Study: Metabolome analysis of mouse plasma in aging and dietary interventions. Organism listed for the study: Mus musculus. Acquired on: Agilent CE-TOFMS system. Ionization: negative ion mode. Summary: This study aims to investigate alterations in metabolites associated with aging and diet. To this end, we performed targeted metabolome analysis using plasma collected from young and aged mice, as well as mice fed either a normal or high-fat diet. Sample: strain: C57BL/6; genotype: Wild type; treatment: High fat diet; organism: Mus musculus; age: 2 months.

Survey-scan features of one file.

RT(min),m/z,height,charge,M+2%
22.58,120.460,4.0e3,-,-
22.58,137.043,1.8e3,-,-
22.60,59.869,8.7e3,-,-
22.60,61.445,1.9e3,-,-
22.60,118.882,1.5e3,-,-
22.61,60.655,3.4e3,-,-
22.61,682.028,1.5e3,-,-
22.63,60.166,6.7e3,-,-
22.63,58.647,3.8e3,-,-
22.63,58.572,3.1e3,-,-
22.64,60.483,4.0e3,-,-
22.64,60.682,3.3e3,-,-
22.65,118.933,1.8e3,-,-
22.65,61.747,1.5e3,-,-
22.66,119.988,6.1e3,-,-
22.67,58.594,3.6e3,-,-
22.67,61.136,2.6e3,-,-
22.67,92.482,2.1e3,-,-
22.67,121.470,1.9e3,-,-
22.68,58.967,4.4e3,-,-
22.68,58.763,4.2e3,-,-
22.68,120.921,2.5e3,-,-
22.68,118.198,1.9e3,-,-
22.70,92.133,1.1e4,-,-
22.70,60.094,9.6e3,-,-
22.70,92.191,4.9e3,-,-
22.70,120.396,4.4e3,-,-
22.70,58.696,3.9e3,-,-
22.70,61.318,2.0e3,-,-
22.70,121.369,1.8e3,-,-
22.70,61.811,1.5e3,-,-
22.71,61.359,2.0e3,-,-
22.72,59.626,1.4e4,-,-
22.73,59.707,1.2e4,-,-
22.73,120.243,5.5e3,-,-
22.73,120.409,4.4e3,-,-
22.73,120.492,3.9e3,-,-
22.73,121.317,1.9e3,-,-
22.75,120.173,7.2e3,-,-
22.78,61.582,1.6e3,-,-
22.80,60.655,3.3e3,-,-
22.80,120.946,2.3e3,-,-
22.80,121.381,1.9e3,-,-
22.80,123.990,1.8e3,-,-
22.80,61.651,1.5e3,-,-
22.81,119.874,7.4e3,-,-
22.82,92.219,4.2e3,-,-
22.82,121.407,1.8e3,-,-
22.83,60.203,6.2e3,-,-
22.83,92.481,2.0e3,-,-
22.83,121.868,1.4e3,-,-
22.84,60.185,6.7e3,-,-
22.84,60.455,4.3e3,-,-
22.84,61.090,3.0e3,-,-
22.87,106.021,1.7e3,-,-
22.89,58.674,3.9e3,-,-
22.90,92.147,1.1e4,-,-
22.90,118.934,1.7e3,-,-
22.91,120.217,6.1e3,-,-
22.91,92.381,2.8e3,-,-
22.91,61.578,1.5e3,-,-
22.92,92.133,1.2e4,-,-
22.92,137.048,2.0e3,-,-
22.93,60.401,4.4e3,-,-
22.93,58.972,4.3e3,-,-
22.95,60.166,6.7e3,-,-
22.95,118.439,1.8e3,-,-
22.95,121.574,1.7e3,-,-
22.95,124.040,1.5e3,-,-
22.96,60.094,9.9e3,-,-
22.96,60.185,6.8e3,-,-
22.96,96.974,1.7e3,-,-
22.96,65.998,1.5e3,-,-
22.97,59.653,1.3e4,-,-
22.97,120.358,4.4e3,-,-
22.97,194.984,3.6e3,-,-
22.97,60.727,2.9e3,-,-
22.97,118.363,2.0e3,-,-
22.99,92.336,3.2e3,-,-
22.99,120.805,2.8e3,-,-
22.99,61.692,1.5e3,-,-
23.00,60.270,5.6e3,-,-
23.00,58.892,4.0e3,-,-
23.00,120.780,2.8e3,-,-
23.00,92.538,2.0e3,-,-
23.00,155.004,2.0e3,-,-
23.01,77.997,3.5e3,-,-
23.01,118.243,1.9e3,-,-
23.03,96.970,1.7e3,-,-
23.04,60.682,3.1e3,-,-
23.04,92.594,1.7e3,-,-
23.04,61.719,1.6e3,-,-
23.05,119.720,1.0e4,-,-
23.05,61.127,2.5e3,-,-
23.05,61.491,1.7e3,-,-
23.06,60.293,5.3e3,-,-
23.06,58.942,4.6e3,-,-
23.06,94.992,2.1e3,-,-
23.07,118.401,1.8e3,-,-
23.07,155.000,1.8e3,-,-
23.07,106.018,1.8e3,-,-
23.09,92.163,5.8e3,-,-
23.09,92.191,5.0e3,-,-
23.10,77.993,3.5e3,-,-
23.10,61.090,3.2e3,-,-
23.10,124.035,1.6e3,-,-
23.12,92.269,3.6e3,-,-
23.12,92.302,3.2e3,-,-
23.12,61.318,1.9e3,-,-
23.12,123.990,1.8e3,-,-
23.13,92.314,3.1e3,-,-
23.15,682.021,1.5e3,-,-
23.16,120.422,4.2e3,-,-
23.16,60.596,3.6e3,-,-
23.16,121.317,2.1e3,-,-
23.16,121.792,1.5e3,-,-
23.17,77.024,1.8e3,-,-
23.19,60.365,4.8e3,-,-
23.19,58.714,4.2e3,-,-
23.19,134.047,2.3e3,-,-
23.19,137.048,1.8e3,-,-
23.20,60.338,5.1e3,-,-
23.21,61.281,2.1e3,-,-
23.21,121.484,1.7e3,-,-
23.22,119.606,1.3e4,-,-
23.22,92.292,3.4e3,-,-
23.23,60.936,2.5e3,-,-
23.24,59.743,1.1e4,-,-
23.24,58.972,4.3e3,-,-
23.24,121.169,2.5e3,-,-
23.24,118.477,1.8e3,-,-
23.24,137.044,1.8e3,-,-
23.25,120.690,3.0e3,-,-
23.25,92.482,2.2e3,-,-
23.25,682.023,1.5e3,-,-
23.27,60.094,9.6e3,-,-
23.27,119.975,6.2e3,-,-
23.27,294.982,2.4e3,-,-
23.29,61.486,1.8e3,-,-
23.30,61.564,1.7e3,-,-
23.31,121.368,1.9e3,-,-
23.32,60.655,3.3e3,-,-
23.32,61.190,2.4e3,-,-
23.33,118.572,1.8e3,-,-
23.33,123.990,1.7e3,-,-
23.34,118.515,1.9e3,-,-
23.35,120.204,7.0e3,-,-
23.35,106.022,1.8e3,-,-
23.36,59.734,1.1e4,-,-
23.36,61.227,2.2e3,-,-
23.36,121.253,2.2e3,-,-
23.36,137.048,1.9e3,-,-
23.36,155.000,1.8e3,-,-
23.38,120.173,7.5e3,-,-
23.38,60.927,2.4e3,-,-
23.38,121.176,2.3e3,-,-
23.38,61.209,2.3e3,-,-
23.40,60.121,8.7e3,-,-
23.40,117.941,1.4e3,-,-
23.42,121.728,1.5e3,-,-
23.43,61.701,1.6e3,-,-
23.44,60.456,4.2e3,-,-
23.44,124.036,1.6e3,-,-
23.44,94.996,1.4e3,-,-
23.45,60.428,4.5e3,-,-
23.45,121.458,1.9e3,-,-
23.45,118.781,1.6e3,-,-
23.48,118.971,1.8e3,-,-
23.49,120.173,7.2e3,-,-
23.49,120.767,2.8e3,-,-
23.49,120.901,2.6e3,-,-
23.50,60.664,3.1e3,-,-
23.50,61.564,1.6e3,-,-
23.51,61.090,3.0e3,-,-
23.51,61.437,1.9e3,-,-
23.52,60.230,5.9e3,-,-
23.52,121.247,2.1e3,-,-
23.52,121.279,2.0e3,-,-
23.52,118.016,1.9e3,-,-
23.53,59.684,1.3e4,-,-
23.54,92.133,1.1e4,1,-
23.54,58.803,4.1e3,-,-
23.55,92.191,5.0e3,-,-
23.55,122.042,2.5e3,-,-
23.56,58.758,4.1e3,-,-
23.56,61.729,1.6e3,-,-
23.56,118.984,1.6e3,-,-
23.58,60.121,8.8e3,-,-
23.58,120.211,6.2e3,-,-
23.58,118.959,1.7e3,-,-
23.59,58.590,3.7e3,-,-
23.59,120.985,2.4e3,-,-
23.59,121.528,1.7e3,-,-
23.61,60.550,3.7e3,-,-
23.61,118.300,2.0e3,-,-
23.61,61.482,1.7e3,-,-
23.61,121.574,1.6e3,-,-
23.61,61.765,1.5e3,-,-
23.62,121.176,2.5e3,-,-
23.63,120.173,7.2e3,-,-
